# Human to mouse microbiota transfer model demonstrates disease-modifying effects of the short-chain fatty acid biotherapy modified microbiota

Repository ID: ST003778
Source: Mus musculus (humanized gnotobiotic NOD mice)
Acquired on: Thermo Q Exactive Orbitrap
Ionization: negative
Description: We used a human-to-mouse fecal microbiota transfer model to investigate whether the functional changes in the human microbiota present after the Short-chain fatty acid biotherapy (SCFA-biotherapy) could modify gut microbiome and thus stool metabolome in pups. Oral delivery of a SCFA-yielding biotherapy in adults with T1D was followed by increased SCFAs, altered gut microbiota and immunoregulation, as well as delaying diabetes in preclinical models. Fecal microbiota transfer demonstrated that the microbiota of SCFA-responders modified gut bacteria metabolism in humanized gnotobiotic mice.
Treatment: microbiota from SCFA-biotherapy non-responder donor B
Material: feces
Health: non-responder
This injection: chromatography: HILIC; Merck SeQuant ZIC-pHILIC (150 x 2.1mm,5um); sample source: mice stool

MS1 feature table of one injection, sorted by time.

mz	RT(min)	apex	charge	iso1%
384.1297	10.97	2.9e5	-	-
299.1362	10.99	2.5e6	1	18
397.1608	10.99	1.5e6	1	21
317.1346	10.99	1.3e6	-	-
254.1031	10.99	1.1e6	-	-
175.0245	10.99	8.8e5	-	-
227.2014	10.99	5.2e5	-	-
193.0503	10.99	4.7e5	-	-
197.0217	10.99	2.8e5	-	-
441.1734	10.99	2.8e5	-	-
279.0974	11.00	1.6e6	-	-
256.0938	11.00	1.3e6	-	-
125.8997	11.00	8.8e5	-	-
283.0933	11.00	4.4e5	-	-
216.0508	11.00	3.0e5	-	-
275.1251	11.00	2.9e5	-	-
153.0920	11.00	2.8e5	-	-
325.1148	11.02	4.5e5	-	-
382.1722	11.02	4.2e5	-	-
309.1452	11.02	3.6e5	-	-
157.1232	11.02	2.7e5	-	-
185.0453	11.03	2.8e6	-	-
227.0465	11.03	5.8e5	-	-
227.0664	11.03	5.4e5	-	-
241.0826	11.03	4.1e5	-	-
138.0195	11.03	3.7e5	-	-
163.0398	11.03	3.3e5	-	-
137.1043	11.05	2.3e6	-	-
176.0563	11.05	1.4e6	-	-
131.0905	11.05	1.2e6	-	-
154.0509	11.05	8.0e5	-	-
364.1242	11.05	3.3e5	-	-
201.0767	11.05	2.9e5	-	-
285.0612	11.06	6.4e5	-	-
277.1285	11.06	5.4e5	-	-
211.0720	11.06	4.9e5	-	-
360.1412	11.06	4.0e5	-	-
144.0301	11.06	4.0e5	-	-
430.1343	11.06	2.9e5	-	-
181.0594	11.08	7.2e5	-	-
351.1557	11.08	5.1e5	-	-
385.1726	11.08	5.0e5	-	-
336.1077	11.08	5.0e5	-	-
191.0195	11.08	3.9e5	-	-
250.0720	11.08	3.7e5	-	-
173.0090	11.08	2.9e5	-	-
214.0719	11.09	2.9e6	1	12
245.1139	11.09	1.5e6	-	-
276.0733	11.09	1.3e6	-	-
204.0300	11.09	1.2e6	-	-
283.1304	11.09	5.8e5	-	-
282.0565	11.09	5.2e5	-	-
251.0227	11.09	3.7e5	-	-
140.0494	11.09	2.6e5	-	-
174.0770	11.11	2.2e6	1	9
261.1342	11.11	9.9e5	-	-
197.0821	11.11	5.5e5	-	-
227.1033	11.11	4.4e5	-	-
372.1286	11.11	3.9e5	-	-
243.0607	11.11	3.1e5	-	-
310.1099	11.11	2.9e5	-	-
234.0521	11.13	6.1e5	-	-
467.1392	11.13	5.7e5	-	-
171.0774	11.13	3.2e5	-	-
515.1549	11.14	7.4e5	-	-
565.1184	11.14	5.5e5	-	-
123.0558	11.14	3.3e5	-	-
288.0817	11.16	5.1e5	-	-
323.1234	11.16	3.4e5	-	-
259.0712	11.16	3.4e5	-	-
510.1899	11.16	3.4e5	-	-
225.0378	11.16	3.2e5	-	-
119.0348	11.17	2.7e6	-	-
309.1066	11.17	2.0e6	-	-
239.1036	11.17	1.6e6	1	13
267.0971	11.17	1.4e6	-	-
252.0878	11.17	7.5e5	-	-
292.1041	11.17	3.2e5	-	-
303.1439	11.17	2.6e5	-	-
174.0407	11.17	2.6e5	-	-
137.0355	11.19	1.3e6	-	-
276.1085	11.19	1.2e6	-	-
191.0825	11.19	1.1e6	-	-
179.0824	11.19	1.0e6	-	-
296.0998	11.19	6.6e5	-	-
332.0774	11.19	6.4e5	-	-
513.1381	11.19	5.3e5	-	-
116.0715	11.20	1.8e6	-	-
89.0242	11.20	1.4e6	-	-
350.1205	11.20	1.0e6	-	-
291.0727	11.20	6.1e5	-	-
289.1279	11.20	3.5e5	-	-
189.0769	11.20	3.3e5	-	-
327.1559	11.20	3.2e5	-	-
157.0505	11.22	1.3e6	-	-
197.0124	11.22	9.0e5	-	-
446.1773	11.22	8.5e5	-	-
167.0017	11.22	8.1e5	-	-
421.1347	11.23	2.2e6	1	20
244.0449	11.23	2.0e6	-	-
178.0731	11.23	1.3e6	-	-
284.0446	11.23	1.1e6	-	-
373.1732	11.23	9.0e5	-	-
184.0250	11.23	3.9e5	-	-
468.1475	11.23	2.6e5	-	-
273.0614	11.25	1.8e6	1	10
260.0769	11.25	1.3e6	-	-
219.0508	11.25	1.0e6	-	-
347.1143	11.25	5.8e5	-	-
197.0926	11.25	5.3e5	-	-
324.1039	11.25	3.6e5	-	-
266.0270	11.25	3.6e5	-	-
381.1172	11.25	2.9e5	-	-
158.0282	11.26	7.3e5	-	-
413.1668	11.26	5.2e5	-	-
325.0976	11.26	4.9e5	-	-
311.0761	11.26	3.4e5	-	-
401.0741	11.26	2.8e5	-	-
319.0611	11.28	8.9e5	-	-
212.0674	11.28	6.9e5	-	-
281.1134	11.28	6.7e5	-	-
159.0374	11.28	6.7e5	-	-
308.1246	11.28	3.2e5	-	-
195.0302	11.28	2.8e5	-	-
295.1296	11.28	2.7e5	-	-
333.0954	11.29	2.1e6	1	15
269.1142	11.29	1.3e6	-	-
176.0021	11.29	9.8e5	-	-
217.1192	11.29	7.7e5	-	-
180.0277	11.29	5.5e5	-	-
361.0924	11.29	5.3e5	-	-
397.1852	11.29	5.1e5	1	38
239.0561	11.29	3.1e5	-	-
306.0917	11.29	3.0e5	-	-
189.0879	11.31	2.0e6	-	-
449.1295	11.31	5.9e5	-	-
424.1442	11.31	2.6e5	-	-
177.0767	11.34	1.3e6	-	-
153.0190	11.34	7.6e5	-	-
292.0816	11.34	5.9e5	-	-
391.1240	11.34	3.8e5	-	-
359.0971	11.34	3.8e5	-	-
150.0557	11.34	3.5e5	-	-
366.1376	11.34	3.2e5	-	-
273.0797	11.34	3.2e5	-	-
234.0981	11.34	2.9e5	-	-
181.0175	11.34	2.8e5	-	-
320.0999	11.35	1.1e6	-	-
281.0883	11.35	8.4e5	-	-
145.0617	11.35	4.2e5	-	-
399.1770	11.35	3.4e5	-	-
262.0721	11.35	3.3e5	-	-
339.0714	11.35	2.8e5	-	-
244.0822	11.37	8.7e5	-	-
171.0662	11.37	7.9e5	-	-
210.0770	11.37	7.6e5	-	-
145.0505	11.37	5.5e5	-	-
310.0938	11.37	5.2e5	-	-
300.1205	11.38	1.8e6	1	15
355.1010	11.38	5.8e5	-	-
154.0573	11.38	4.3e5	-	-
257.0664	11.41	1.1e6	-	-
214.0830	11.41	5.2e5	-	-
219.0873	11.41	4.2e5	-	-
371.0971	11.41	4.2e5	-	-
329.0860	11.41	3.3e5	-	-
219.0982	11.43	5.4e5	-	-
282.0288	11.43	5.3e5	-	-
429.1597	11.43	2.8e5	-	-
239.0923	11.45	2.9e6	-	-
302.1362	11.45	8.4e5	-	-
229.0824	11.45	5.8e5	-	-
187.0247	11.45	4.5e5	-	-
329.2191	11.45	4.3e5	-	-
325.1529	11.45	3.8e5	-	-
219.0773	11.45	3.6e5	-	-
349.1139	11.45	2.9e5	-	-
270.1101	11.45	2.6e5	-	-
184.0727	11.46	3.8e5	-	-
389.1721	11.48	1.1e6	-	-
185.0930	11.48	8.0e5	-	-
172.0978	11.49	2.2e6	1	9
193.0715	11.51	2.9e6	-	-
514.3239	11.51	2.1e6	1	34
327.0717	11.51	1.8e6	1	12
175.0610	11.51	1.4e6	-	-
306.1191	11.51	9.4e5	-	-
204.0868	11.51	9.1e5	-	-
172.0614	11.51	8.2e5	-	-
349.0897	11.51	3.7e5	-	-
236.0232	11.51	3.6e5	-	-
273.1331	11.51	3.5e5	-	-
368.1201	11.51	3.1e5	-	-
239.0673	11.51	3.0e5	-	-
114.0195	11.51	2.7e5	-	-
240.0278	11.51	2.7e5	-	-
292.0495	11.52	1.7e6	1	11
267.0470	11.52	1.5e6	-	-
386.0916	11.52	4.0e5	-	-
228.0989	11.54	9.6e5	-	-
